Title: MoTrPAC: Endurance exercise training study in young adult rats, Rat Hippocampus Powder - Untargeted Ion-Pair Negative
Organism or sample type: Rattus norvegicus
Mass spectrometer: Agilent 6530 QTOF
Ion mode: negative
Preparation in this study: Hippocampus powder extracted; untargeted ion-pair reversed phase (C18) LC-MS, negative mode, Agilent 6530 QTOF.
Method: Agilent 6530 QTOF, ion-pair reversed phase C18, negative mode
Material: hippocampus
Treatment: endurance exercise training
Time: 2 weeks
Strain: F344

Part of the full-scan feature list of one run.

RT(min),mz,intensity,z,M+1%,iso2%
17.16,743.644,1.1e3,-,-,-
17.16,977.911,1.1e3,1,85,-
17.16,833.563,1.1e3,-,-,-
17.17,1105.529,2.7e3,-,-,-
17.17,564.345,2.6e3,1,48,-
17.17,1137.513,1.7e3,2,87,-
17.17,747.568,1.6e3,-,-,-
17.17,626.548,1.4e3,-,-,-
17.17,394.258,1.4e3,-,-,-
17.17,818.533,1.1e3,-,-,-
17.17,915.598,1.0e3,-,-,-
17.19,1116.511,4.7e3,2,123,-
17.19,901.571,1.2e3,-,-,-
17.21,446.331,2.0e3,-,-,-
17.21,852.550,1.6e3,-,-,-
17.21,545.282,1.3e3,-,-,-
17.22,1095.022,3.7e3,2,107,-
17.22,1158.998,2.8e3,2,86,-
17.22,1105.037,1.5e3,1,95,-
17.22,873.524,1.3e3,-,-,-
17.24,898.610,1.3e3,-,-,-
17.24,857.538,1.2e3,-,-,-
17.26,409.311,3.9e3,1,34,-
17.26,896.629,1.6e3,-,-,-
17.26,726.624,1.0e3,-,-,-
17.27,863.566,1.3e3,-,-,-
17.27,796.549,1.2e3,-,-,-
17.27,913.519,1.1e3,-,-,-
17.29,817.573,2.8e3,-,-,-
17.29,836.629,1.1e3,-,-,-
17.29,799.534,1.0e3,-,-,-
17.29,669.451,9.9e2,-,-,-
17.31,472.346,2.2e3,1,44,-
17.31,748.595,1.3e3,-,-,-
17.31,937.520,1.0e3,-,-,-
17.32,901.573,1.4e3,-,-,-
17.32,854.569,1.2e3,-,-,-
17.34,814.558,2.2e3,-,-,-
17.34,864.495,1.7e3,-,-,-
17.34,852.538,1.3e3,-,-,-
17.34,857.558,1.2e3,-,-,-
17.36,813.582,1.2e3,-,-,-
17.39,861.627,1.5e3,-,-,-
17.39,598.970,1.0e3,-,-,-
17.41,861.561,1.7e3,-,-,-
17.41,494.330,1.4e3,-,-,-
17.41,937.511,1.1e3,-,-,-
17.41,960.527,1.1e3,-,-,-
17.41,878.646,1.1e3,-,-,-
17.41,855.566,9.9e2,-,-,-
17.41,749.610,9.9e2,-,-,-
17.42,705.578,2.3e3,-,-,-
17.42,427.323,2.0e3,-,-,-
17.44,733.548,1.4e3,-,-,-
17.46,785.588,1.0e3,-,-,-
